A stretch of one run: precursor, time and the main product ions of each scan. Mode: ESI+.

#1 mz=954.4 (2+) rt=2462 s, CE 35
786.2 (55), 789.6 (20), 804.2 (23), 892.5 (100), 917.2 (85), 936.5 (22), 937.2 (26), 991.6 (47), 1016.4 (99), 1104.5 (33), 1119.4 (21), 1662.3 (30), 1761.5 (43), 1762.6 (16)

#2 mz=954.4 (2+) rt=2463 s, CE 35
786.2 (52), 789.6 (10), 804.2 (21), 892.0 (16), 892.6 (77), 917.2 (55), 936.5 (51), 991.5 (28), 1016.3 (100), 1104.7 (39), 1119.3 (13), 1662.3 (20), 1761.4 (40), 1886.2 (42)

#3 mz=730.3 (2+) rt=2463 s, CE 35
474.3 (25), 527.2 (26), 617.3 (39), 638.4 (20), 655.3 (53), 659.4 (52), 692.8 (100), 712.3 (30), 801.3 (81), 843.5 (23), 986.4 (75), 1057.5 (31), 1185.4 (40), 1256.6 (36)

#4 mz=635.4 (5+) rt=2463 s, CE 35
508.2 (24), 589.6 (77), 607.3 (36), 625.5 (19), 658.5 (17), 663.0 (100), 736.8 (56), 818.0 (39), 850.4 (26), 1855.4 (29), 1942.1 (18), 1973.4 (26), 1980.7 (41), 1999.9 (24)

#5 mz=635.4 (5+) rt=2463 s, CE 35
508.1 (23), 586.0 (15), 589.7 (88), 607.3 (31), 624.9 (15), 656.5 (27), 658.4 (19), 662.9 (100), 687.6 (16), 736.8 (59), 795.8 (11), 818.2 (35), 850.6 (40), 1958.1 (14)

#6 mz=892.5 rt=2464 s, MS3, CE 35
545.3 (25), 583.9 (19), 594.2 (19), 612.5 (54), 629.4 (39), 630.3 (84), 647.4 (24), 674.4 (100), 693.5 (21), 711.4 (35), 728.3 (28), 729.4 (83), 874.6 (40), 875.6 (30)

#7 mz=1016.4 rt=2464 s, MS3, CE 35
715.1 (6), 733.1 (3), 768.2 (4), 786.1 (47), 804.2 (33), 859.5 (4), 917.3 (100), 998.2 (10)

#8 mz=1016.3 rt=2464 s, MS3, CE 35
513.2 (10), 597.0 (5), 632.2 (6), 712.5 (4), 715.4 (4), 733.2 (15), 768.1 (30), 786.2 (14), 804.2 (6), 917.2 (100), 998.4 (36)

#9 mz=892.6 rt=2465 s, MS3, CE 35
416.4 (14), 438.3 (14), 499.2 (18), 575.5 (9), 616.4 (13), 626.4 (11), 647.5 (11), 674.5 (100), 693.3 (17), 701.2 (16), 729.3 (25), 873.9 (16), 874.6 (30), 875.8 (21)

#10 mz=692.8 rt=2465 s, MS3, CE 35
316.8 (11), 398.9 (36), 415.3 (20), 431.1 (14), 431.9 (14), 546.3 (30), 584.6 (13), 593.2 (100), 600.6 (23), 615.6 (21), 628.7 (13), 636.2 (55), 637.9 (13), 655.4 (95)

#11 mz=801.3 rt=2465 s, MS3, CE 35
325.5 (24), 341.2 (37), 442.2 (32), 498.4 (26), 538.2 (34), 555.4 (84), 617.2 (53), 685.6 (45), 686.5 (37), 688.4 (75), 690.1 (29), 712.1 (68), 765.2 (48), 783.7 (100)

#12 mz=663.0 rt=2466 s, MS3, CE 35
205.1 (5), 245.3 (4), 361.1 (12), 487.4 (4), 498.4 (16), 613.8 (10), 615.0 (7), 629.0 (5), 633.7 (100), 635.3 (8), 638.0 (91), 638.7 (10)

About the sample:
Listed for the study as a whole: food metagenome, blank sample
Instrument: LTQ-FT (Thermo Fisher Scientific)
This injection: food: Pork hum; organism: food metagenome
Project: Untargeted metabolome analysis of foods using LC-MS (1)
